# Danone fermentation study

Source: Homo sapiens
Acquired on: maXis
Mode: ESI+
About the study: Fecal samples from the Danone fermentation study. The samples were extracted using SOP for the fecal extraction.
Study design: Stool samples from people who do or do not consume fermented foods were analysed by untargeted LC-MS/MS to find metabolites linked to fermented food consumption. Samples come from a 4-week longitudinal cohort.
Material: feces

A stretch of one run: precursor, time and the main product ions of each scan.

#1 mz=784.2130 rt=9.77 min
# minor
780.5220 331.2194 505.3366 447.2829 302.2045 554.3678 780.5634
# intermediate
782.2291 781.8811 782.5615 781.2085 117.0887 781.5323
# dominant
784.2098

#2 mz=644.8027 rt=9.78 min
# dominant
621.4172 117.0899 505.3363 447.2914 389.2493 267.1773 438.2876 247.8304 409.2672 563.3754 175.1324 305.8724 325.2189 286.8600

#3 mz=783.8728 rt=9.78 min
# minor
781.5404 117.0913 467.3052 525.3473 496.3311 780.5107 781.2219 554.8741 175.1313 157.1193 267.1779
# intermediate
782.2226 781.8970
# dominant
783.8730

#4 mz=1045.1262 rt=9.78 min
# minor
962.6830 960.1270 961.0676 959.6470 963.1605 1040.6760 960.4342 960.2233 961.3684 960.4826
# intermediate
962.1702
# dominant
960.6658 961.1653 961.6717

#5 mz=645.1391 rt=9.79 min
# dominant
267.1786 117.0910 505.3365 186.1244 247.8297 621.4171 447.2956 215.1435 99.0797 409.2676 175.1320 389.2514 563.3779 467.3104

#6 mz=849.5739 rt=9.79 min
# minor
87.0433 679.5334 846.5881 99.0792 846.9064 680.5244 826.5629 845.0787 233.1784
# intermediate
847.5988 847.0988 808.0142 677.5178
# dominant
849.5732

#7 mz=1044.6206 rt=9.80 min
# minor
959.6407 1040.1195 963.2061 960.8860 1040.6868 1041.6772 1040.1777 961.0313
# intermediate
962.1700 962.6766 960.1455
# dominant
961.1672 960.6655 961.6713

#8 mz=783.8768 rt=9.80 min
# minor
117.0902 781.5493 781.2120 87.0444 175.1323 438.2866 273.1905 305.8767 409.2708 737.4945 233.1740
# intermediate
781.8842 782.2202
# dominant
783.8762

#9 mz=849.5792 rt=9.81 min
# minor
677.5166 847.6667 680.5322 809.0032 805.5168 827.5840 115.0778 827.0861
# intermediate
808.0015 847.0940 847.6017 679.5274 846.5742
# dominant
849.5790

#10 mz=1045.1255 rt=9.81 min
# minor
962.6794 960.1415 959.6392 960.5435 963.1722 1040.6573 962.5654 960.4912 960.9176 961.3480
# intermediate
962.1750
# dominant
961.1692 960.6671 961.6697

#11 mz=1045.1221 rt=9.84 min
# minor
962.6630 959.6416 960.9960 961.5875 961.4543 963.1853 963.6797 1041.1848 1041.6357
# intermediate
962.1691 960.1460
# dominant
961.1655 960.6663 961.6720

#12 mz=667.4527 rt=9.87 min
# minor
273.1870 665.4520 648.4495 661.4453 311.2935 664.4639 305.8891 499.3575 247.8307 500.3676 365.1386
# intermediate
325.1966 87.0434
# dominant
667.4553

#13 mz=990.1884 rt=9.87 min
# minor
987.7144 986.7225 961.1542 961.6503 445.2752 679.4486 337.1127 960.6844 962.1569 302.2097
# intermediate
987.2099 988.2059
# dominant
990.1876 988.6774

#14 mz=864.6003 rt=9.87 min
# minor
861.6102 861.2531 157.1209 861.5620 818.5790 860.5833 853.5950 841.9059 860.2485 668.1706
# intermediate
860.9172 862.1261 862.6265
# dominant
864.6007

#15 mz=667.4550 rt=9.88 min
# minor
365.1343 499.3618 665.8075 267.1836 175.1348 665.4691 665.5734 157.1190 273.1898 664.4578 157.0996
# intermediate
389.2521 117.0912
# dominant
667.4576

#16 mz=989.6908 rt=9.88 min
# minor
987.7109 960.6581 679.4614 986.2081 909.6140 737.5081 795.5427 987.5883 563.3633 117.0905 961.1689
# intermediate
987.2188 986.6917
# dominant
989.6877

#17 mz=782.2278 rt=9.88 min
# dominant
782.2336 87.0445 737.5092 779.5090 99.0804 780.5550 679.4642 505.3359 380.2441 438.2947 344.8977 447.2900 619.4032 563.3764

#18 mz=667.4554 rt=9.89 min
# minor
665.8057 117.0916 87.0436 499.3753 665.4691 365.1385 665.1285 325.2159 233.1766 660.1282 389.2465 665.5560 331.2245
# dominant
667.4549

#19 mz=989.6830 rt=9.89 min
# minor
987.7109 986.7003 986.1945 447.2938 737.5005 117.0916 621.4153 563.3842 505.3292 337.1139 735.4932 795.5309
# intermediate
987.2026
# dominant
989.6852

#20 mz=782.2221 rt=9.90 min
# intermediate
87.0438 679.4531 737.5036 389.2521 233.1715 447.2998 776.2180 563.3810 780.2379
# dominant
782.2197 496.3327 101.0956 117.0910 780.5750

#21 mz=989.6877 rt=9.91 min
# minor
986.1912 795.5377 737.5020 621.4178 117.0923 986.7059 796.5436 337.1076 738.5013 563.3796 447.3094
# intermediate
987.2084 987.7175
# dominant
989.6868

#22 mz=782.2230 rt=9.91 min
# intermediate
87.0454 779.5090 175.1336 679.4609 389.2555 525.3391 409.2647 117.0897 447.2874 780.5656 244.1623 505.3313 438.2969
# dominant
782.2256

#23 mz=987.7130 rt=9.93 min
# intermediate
679.4600 389.2517 505.3370 795.5481 737.4999 117.0906 273.1860 447.2929 853.5856 621.4175 563.3757 986.1827 738.5153
# dominant
987.7133

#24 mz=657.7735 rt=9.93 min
# intermediate
175.1342 409.2662 247.8308 621.4158 273.1810 267.1731 408.2618 81.0317 466.3094 117.0928 447.2877 505.3314 563.3806
# dominant
657.7745

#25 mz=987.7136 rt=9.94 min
# minor
853.5872 621.4218 911.6318 679.4667 985.2436 99.0793 389.2511 796.5449
# intermediate
737.4995 795.5451 505.3320 175.1328 447.2966
# dominant
987.7144

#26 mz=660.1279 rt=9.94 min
# intermediate
447.2924 621.4177 175.1351 81.0319 438.2856 563.3793 186.1252 267.1780 247.8266 389.2508 117.0904
# dominant
657.7758 657.4402 658.1151

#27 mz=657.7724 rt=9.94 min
# intermediate
233.1769 186.1241 267.1758 175.1331 117.0909 438.2781 621.4102 247.8282 409.2698 409.7739 467.3128 505.3337 563.3756
# dominant
657.7747

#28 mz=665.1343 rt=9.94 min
# dominant
117.0913 267.1772 186.1249 409.2710 247.8320 447.2949 305.8718 389.2520 505.3338 621.4176 244.1663 380.2462 175.1304 331.2091

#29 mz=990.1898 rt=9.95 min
# minor
988.2158 737.5056 679.4586 505.3340 853.5961 621.4212 986.1910 117.0916 986.6953 795.5359
# intermediate
987.7104 988.6752 987.2092
# dominant
990.1893

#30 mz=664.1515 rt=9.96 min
# dominant
505.3337 447.2921 438.2880 117.0912 409.2673 621.4159 563.3724 467.3084 389.2510 175.1316 247.8302 81.0310 244.1668 467.8143

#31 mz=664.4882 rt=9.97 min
# dominant
505.3357 117.0902 447.2920 563.3765 247.8302 305.8721 175.1330 621.4201 409.2702 467.3107 389.2513 99.0796 438.2895 409.7710

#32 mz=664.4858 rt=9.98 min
# dominant
447.2912 563.3752 117.0907 267.1777 389.2501 621.4144 467.3073 505.3330 99.0794 247.8309 175.1347 186.1244 215.1466 305.8712

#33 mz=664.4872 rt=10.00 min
# dominant
505.3375 447.2932 117.0909 563.3763 247.8297 267.1768 621.4189 389.2538 305.8729 467.3118 438.2874 409.2684 496.3289 157.1016

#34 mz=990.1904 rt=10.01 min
# minor
988.2139 737.5003 986.6840 795.5457 679.4615 621.4147 986.1807 853.5876 505.3333 87.0436
# intermediate
987.7095 987.2094 988.6660
# dominant
990.1899

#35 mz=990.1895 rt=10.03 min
# minor
988.2151 679.4615 737.5018 795.5443 986.1857 621.4168 986.6952 563.3793 447.2960 87.0444
# intermediate
988.6644 987.7162 987.2112
# dominant
990.1910

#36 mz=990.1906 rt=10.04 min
# minor
988.2125 679.4630 853.5881 986.6952 621.4163 737.5022 795.5430 563.3768 986.1849 87.0444
# intermediate
988.6653 987.7125 987.2117
# dominant
990.1905

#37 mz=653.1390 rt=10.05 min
# minor
215.1491 137.1055 175.1358 339.1110 233.1772 389.2461 115.0762 186.1230 81.0277 177.1164 87.0457
# intermediate
338.1069 108.0843
# dominant
337.1053

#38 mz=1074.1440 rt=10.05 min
# minor
991.7097 992.1915 1070.1370 337.1077 989.7994 992.6883 990.5576 990.9050
# intermediate
991.1946 989.1707 988.6582
# dominant
989.6840 990.1923 990.6866

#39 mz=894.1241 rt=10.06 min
# minor
814.5803 816.0697 603.3690 815.5434
# intermediate
891.6337 891.1484 87.0442 841.5803 892.1343 841.9085 99.0796 175.1322 365.1351
# dominant
894.1204

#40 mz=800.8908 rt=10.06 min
# intermediate
799.2413 798.5437 337.0975 203.1313 777.2940 796.8197 506.2582 467.8222 635.5081 324.8822 786.0551 175.1338
# dominant
800.8894 798.9073

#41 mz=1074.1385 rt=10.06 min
# minor
988.6602 990.5930 990.0925 990.0458 990.4283 1074.1515 997.6505 667.4717
# intermediate
991.1930 989.1609 991.6875
# dominant
990.1878 989.6842 990.6913

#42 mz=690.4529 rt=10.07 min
# minor
688.5834
# intermediate
687.4732 668.4536 668.7883 690.4513 688.4766 687.8195 688.1345 687.5227
# dominant
667.4543 667.7961 686.7991 668.1251 687.1367

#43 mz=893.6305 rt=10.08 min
# minor
891.1414 841.9135 873.5890 217.1082 842.2550 784.1937 87.0447 120.1600 157.1212 517.4147 123.0530
# intermediate
891.6470 841.5682
# dominant
893.6193

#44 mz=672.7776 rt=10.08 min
# minor
667.7892 244.1650
# intermediate
672.7794 670.4542 668.8016 669.9360 668.4570 99.0808 621.4096 670.9433 668.1360 117.0919
# dominant
669.1301 669.4508

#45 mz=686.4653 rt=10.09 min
# minor
683.1151 684.7742 351.2277 684.8008
# intermediate
667.4551 668.1169 325.2188 117.0903 229.1429 503.3340 445.2753 684.4703
# dominant
686.4638 667.7917

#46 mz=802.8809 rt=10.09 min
# intermediate
800.5480 87.0428 229.1364 784.2119 798.8915 99.0820 100.0850 799.2386 783.8787 313.1928 801.1454
# dominant
802.8773 800.8887 801.2239

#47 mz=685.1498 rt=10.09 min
# dominant
667.7845 667.4495 683.1261 87.0440 248.1596 379.2334 679.4585 117.0917 101.0958 367.1432 683.4971 186.1233 255.1568 685.1446

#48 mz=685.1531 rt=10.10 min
# intermediate
286.8595 683.4397 215.1490 505.3401 621.4187 667.4484 108.0864 248.1806
# dominant
685.1444 667.7901 117.0887 390.2579 679.4612 87.0443

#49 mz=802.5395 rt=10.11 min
# minor
798.9104 175.1372 177.1188 799.5131 258.1623 799.1876 296.1863 337.1079 668.1246 764.5906
# intermediate
800.8866 800.5511 87.0437
# dominant
802.5415

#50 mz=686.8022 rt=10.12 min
# minor
667.7888 667.4528 684.4734 467.3098 117.0919 389.2491 668.1262 561.3593 668.4620 247.8282 409.2869 99.0794
# intermediate
267.1778
# dominant
686.8038

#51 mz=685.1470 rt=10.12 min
# intermediate
668.1100 337.1072 437.2817 563.3741 619.4056 389.2474 679.4572 366.1412
# dominant
685.1514 117.0905 101.0976 667.4579 683.4464 667.8039

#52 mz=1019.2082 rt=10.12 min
# minor
99.0838 990.6893 1015.6914 795.5463 930.6459 621.4209 1015.7653
# intermediate
1016.2317 989.6832 990.1927 1016.7338 1017.2554
# dominant
1019.2082 1017.6923

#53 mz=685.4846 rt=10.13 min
# dominant
667.4534 117.0913 447.2910 175.1339 525.3491 233.1758 186.1214 668.1332 679.4535 622.4211 267.1729 505.3328 305.8673 286.8573

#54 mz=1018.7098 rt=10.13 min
# minor
990.1906 1015.7237 1015.1952 737.5235 994.7001 1017.0419 87.0440 213.1096 101.0723 990.6809
# intermediate
1016.7335 1016.2318 989.6901
# dominant
1018.7066

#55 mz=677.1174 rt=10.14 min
# minor
675.4659 338.1139 117.0888 247.1657 244.1666 447.2953 197.1133 621.4203 186.1201 257.1626
# intermediate
677.1245 366.1374
# dominant
365.1361 337.1057

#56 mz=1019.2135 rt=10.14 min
# minor
1017.2309 989.6795 1015.2103 990.1953 990.6878 175.1311 991.1883 1017.5919 737.4994
# intermediate
1016.2315 1016.7317 1015.7198
# dominant
1019.2086 1017.6965

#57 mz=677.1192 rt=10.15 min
# minor
338.1089 117.0919 81.0310 408.2514 675.1378 631.4034 214.1387 675.4200 157.1189
# intermediate
677.1238 366.1388 675.4628
# dominant
365.1363 337.1055

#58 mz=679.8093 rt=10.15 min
# minor
677.7921 367.1426 117.0885 678.1365 338.1107 99.0814 389.2482
# intermediate
677.1254 366.1403 677.4144 676.7888 677.4508
# dominant
365.1361 337.1030

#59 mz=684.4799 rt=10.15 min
# dominant
117.0915 157.1232 233.1741 621.4223 684.4799 305.8719 364.2465 99.0797 305.1971 366.1393 286.8570 447.2921 563.3766 380.2438

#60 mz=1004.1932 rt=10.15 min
# minor
1002.2151 795.5375 338.1119 117.0904 533.3292 981.1740 99.0802 980.6918 679.4587 87.0456
# intermediate
1001.7163 1001.2155 337.1085
# dominant
1004.1881
